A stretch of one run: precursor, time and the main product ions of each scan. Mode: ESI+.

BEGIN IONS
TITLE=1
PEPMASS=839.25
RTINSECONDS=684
226.95 999
158.96 468
430.92 410
566.89 381
702.86 284
362.92 243
837.56 171
702.92 153
770.85 137
634.88 128
608.88 108
294.94 95
839.50 94
667.51 85
430.96 78
275.14 71
498.90 71
567.89 69
END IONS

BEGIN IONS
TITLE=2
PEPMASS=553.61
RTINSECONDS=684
497.28 999
551.63 212
551.36 194
553.89 153
498.28 150
553.38 140
441.22 130
551.83 121
499.28 103
551.05 101
508.54 98
282.94 91
352.90 91
401.51 91
162.94 89
271.18 88
550.63 88
551.32 86
END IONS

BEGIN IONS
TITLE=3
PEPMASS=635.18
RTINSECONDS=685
226.95 999
430.92 543
362.92 463
158.96 417
498.91 214
294.94 206
633.41 142
569.32 125
279.29 124
510.56 107
154.02 105
618.61 104
363.93 102
98.07 90
212.24 90
434.95 79
129.99 71
236.13 71
END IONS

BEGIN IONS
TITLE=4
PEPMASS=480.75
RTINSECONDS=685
480.54 999
480.52 980
256.26 56
229.23 52
257.27 50
478.37 35
218.92 28
284.28 28
242.28 25
330.54 24
136.12 23
142.94 23
440.07 23
186.96 22
270.32 22
49.84 22
284.31 22
440.30 22
END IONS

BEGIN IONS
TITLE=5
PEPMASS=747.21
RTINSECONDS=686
709.38 999
746.84 593
710.39 502
711.38 179
200.95 157
226.95 144
744.83 138
693.36 122
158.96 97
362.92 91
255.98 75
422.26 75
447.90 74
712.38 71
689.68 69
683.09 62
379.89 60
189.09 57
END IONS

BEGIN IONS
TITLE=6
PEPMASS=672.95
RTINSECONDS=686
669.97 999
670.47 669
669.47 586
672.62 224
430.91 141
670.05 107
668.80 93
437.18 91
135.08 89
658.65 89
654.13 86
669.54 86
672.72 81
313.23 79
264.27 77
371.16 77
392.34 77
640.94 77
END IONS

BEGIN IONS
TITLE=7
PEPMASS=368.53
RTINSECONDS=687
368.35 999
282.31 720
326.34 554
368.42 208
308.33 162
283.32 123
327.35 75
312.33 53
309.33 51
252.87 49
326.99 46
130.16 41
324.34 40
329.07 38
268.30 34
274.65 34
292.15 34
360.74 34
END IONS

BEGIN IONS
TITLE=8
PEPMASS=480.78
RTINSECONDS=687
480.52 999
480.55 729
228.23 56
479.25 33
256.26 32
230.25 29
369.38 29
480.40 28
287.81 27
100.11 26
410.85 24
242.24 24
243.95 23
357.17 23
204.80 22
268.37 22
236.91 22
403.76 21
END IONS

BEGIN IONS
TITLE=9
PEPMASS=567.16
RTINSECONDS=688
226.95 999
362.92 985
430.91 647
158.96 256
363.93 244
294.94 153
364.93 97
564.61 87
498.90 70
432.90 65
284.34 55
159.97 54
227.95 54
480.94 53
328.32 51
365.01 51
563.89 51
47.17 50
END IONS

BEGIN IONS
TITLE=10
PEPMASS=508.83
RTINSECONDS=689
508.58 999
507.33 190
441.30 144
469.33 144
340.35 117
263.14 101
506.56 101
232.63 95
232.98 93
372.16 89
383.19 89
271.29 86
311.92 86
383.21 86
435.22 86
256.27 84
291.88 82
474.29 82
END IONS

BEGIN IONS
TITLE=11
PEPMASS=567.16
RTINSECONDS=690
226.95 999
362.93 943
430.91 758
294.94 297
158.96 221
564.61 93
567.34 85
498.90 82
431.92 80
363.93 76
364.93 76
496.84 74
565.27 66
566.88 66
260.27 62
268.30 61
474.74 60
182.07 59
END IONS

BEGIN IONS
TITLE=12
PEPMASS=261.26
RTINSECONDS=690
261.13 999
259.19 81
261.02 71
166.12 69
185.11 69
180.05 63
120.06 59
190.98 59
195.86 59
259.11 56
259.28 54
END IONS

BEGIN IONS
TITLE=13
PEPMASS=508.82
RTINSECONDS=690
508.58 999
506.52 258
506.56 148
505.54 125
256.27 101
158.96 96
471.80 96
243.94 92
257.30 92
507.30 92
437.65 89
500.86 87
371.16 81
506.41 81
407.26 80
495.86 80
439.15 78
508.81 78
END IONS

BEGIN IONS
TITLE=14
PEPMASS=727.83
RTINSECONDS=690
685.44 999
686.44 709
727.47 533
658.61 305
252.87 277
226.95 212
687.44 167
294.96 148
725.66 144
728.00 133
362.92 127
659.62 114
220.17 110
280.96 110
216.92 108
430.90 108
301.17 106
205.26 99
END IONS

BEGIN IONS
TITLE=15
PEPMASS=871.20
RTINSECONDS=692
226.95 999
430.91 247
566.89 208
362.92 132
498.90 132
227.95 112
158.96 110
265.97 106
868.61 102
702.87 94
200.96 86
588.96 86
201.91 83
208.08 80
525.29 80
326.07 76
494.55 73
554.83 73
END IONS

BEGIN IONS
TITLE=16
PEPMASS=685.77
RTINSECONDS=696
685.44 999
226.95 147
683.44 146
401.32 86
265.96 84
229.22 60
398.35 60
388.85 59
272.19 57
404.92 57
362.93 55
235.13 54
335.31 54
110.27 52
158.97 50
685.65 49
411.12 48
680.92 48
END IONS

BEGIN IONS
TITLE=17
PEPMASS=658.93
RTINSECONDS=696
658.61 999
226.95 225
388.85 160
657.36 132
252.87 128
525.82 104
456.83 97
592.81 90
620.93 84
227.95 79
204.98 77
362.92 75
494.15 75
209.04 74
374.30 71
421.89 69
494.57 66
559.55 66
END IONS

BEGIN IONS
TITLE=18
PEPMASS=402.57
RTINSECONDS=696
402.37 999
150.09 438
285.30 109
336.21 99
151.07 97
287.35 97
104.39 94
132.08 90
301.14 82
359.13 82
122.09 80
356.35 80
336.15 79
400.26 79
400.23 75
400.34 75
233.92 73
400.20 73
END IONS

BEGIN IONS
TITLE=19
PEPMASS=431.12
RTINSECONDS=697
226.95 999
158.96 127
362.93 67
END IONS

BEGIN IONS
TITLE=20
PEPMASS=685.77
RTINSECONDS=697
685.44 999
683.44 123
226.95 88
244.93 65
262.19 62
265.96 60
470.41 60
362.92 58
683.56 57
485.27 56
276.11 55
294.95 55
647.02 52
264.94 51
442.30 51
685.57 51
466.53 50
483.11 50
END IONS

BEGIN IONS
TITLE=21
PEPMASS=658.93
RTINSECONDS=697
658.61 999
657.37 184
252.87 164
362.93 129
656.60 119
421.91 117
320.85 115
184.89 101
496.26 101
525.84 101
558.75 97
441.69 93
388.86 91
161.77 83
338.34 83
404.90 83
226.95 81
352.89 81
END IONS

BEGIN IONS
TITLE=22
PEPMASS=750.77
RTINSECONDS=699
709.38 999
710.39 483
711.38 456
712.39 309
226.95 268
747.85 252
447.90 183
158.96 140
227.96 117
685.45 112
719.40 87
735.85 87
258.91 83
522.59 82
430.91 80
549.34 80
707.35 80
634.89 78
END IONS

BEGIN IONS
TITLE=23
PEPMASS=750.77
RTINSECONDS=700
709.39 999
711.38 557
710.38 444
747.85 337
712.39 226
362.92 174
750.50 158
158.96 143
693.36 129
226.95 128
653.33 128
746.84 118
494.57 117
430.91 109
713.39 103
638.10 88
748.83 88
320.88 80
END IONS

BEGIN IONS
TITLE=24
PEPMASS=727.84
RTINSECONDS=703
685.44 999
686.44 627
727.47 474
687.45 258
226.95 235
658.62 191
592.82 181
456.83 170
306.21 116
252.88 114
661.06 106
252.15 104
685.38 104
724.24 100
727.80 100
687.63 98
727.65 91
442.87 89
END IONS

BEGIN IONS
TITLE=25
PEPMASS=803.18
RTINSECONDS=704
226.95 999
430.91 261
362.93 223
158.96 197
498.90 147
132.09 127
320.88 119
81.92 100
238.26 100
566.88 96
735.66 90
330.24 89
624.77 89
500.86 87
600.89 87
668.84 87
74.59 85
320.97 83
END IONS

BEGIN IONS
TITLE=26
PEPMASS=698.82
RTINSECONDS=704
698.49 999
698.99 505
566.89 347
226.95 305
430.92 297
698.64 223
362.92 96
634.88 61
498.90 52
158.96 50
696.02 49
696.50 42
385.18 27
698.91 27
690.63 26
461.33 26
695.56 25
698.74 25
END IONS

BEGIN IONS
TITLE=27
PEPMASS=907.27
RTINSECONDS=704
226.95 999
634.88 482
702.86 456
158.96 216
362.93 184
770.86 175
430.92 166
498.91 157
294.94 155
635.89 147
771.85 109
391.26 104
566.90 100
567.89 97
907.57 93
458.84 89
515.28 89
540.89 88
END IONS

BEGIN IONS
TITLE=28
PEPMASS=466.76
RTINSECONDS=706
466.53 999
466.82 202
226.95 111
383.16 108
236.06 86
463.29 84
382.15 79
357.15 77
426.45 77
182.04 74
256.30 74
464.44 74
401.00 72
428.31 72
463.76 71
252.88 69
362.92 69
372.41 69
END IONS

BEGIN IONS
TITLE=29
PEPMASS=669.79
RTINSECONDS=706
226.95 999
669.47 743
362.92 632
430.91 416
136.11 276
669.96 239
667.40 230
227.95 208
311.30 205
669.65 194
158.96 188
469.92 159
667.49 159
300.29 151
666.48 151
669.57 145
172.12 140
402.27 137
END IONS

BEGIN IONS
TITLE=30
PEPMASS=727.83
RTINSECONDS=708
685.43 999
686.44 386
226.95 279
728.01 256
727.47 198
687.45 196
430.92 185
698.48 170
420.88 134
507.15 123
252.86 121
469.94 112
263.13 111
317.97 105
593.83 103
659.61 102
524.85 98
725.58 94
END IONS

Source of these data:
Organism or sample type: Cyanobacteria
Instrument: maXis
Preparation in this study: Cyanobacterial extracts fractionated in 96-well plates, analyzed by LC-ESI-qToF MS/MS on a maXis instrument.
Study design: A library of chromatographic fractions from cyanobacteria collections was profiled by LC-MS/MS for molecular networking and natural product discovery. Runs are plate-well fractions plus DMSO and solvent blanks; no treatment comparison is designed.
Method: LC-ESI-qToF MS/MS, maXis
Data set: Cyanobacteria
Repository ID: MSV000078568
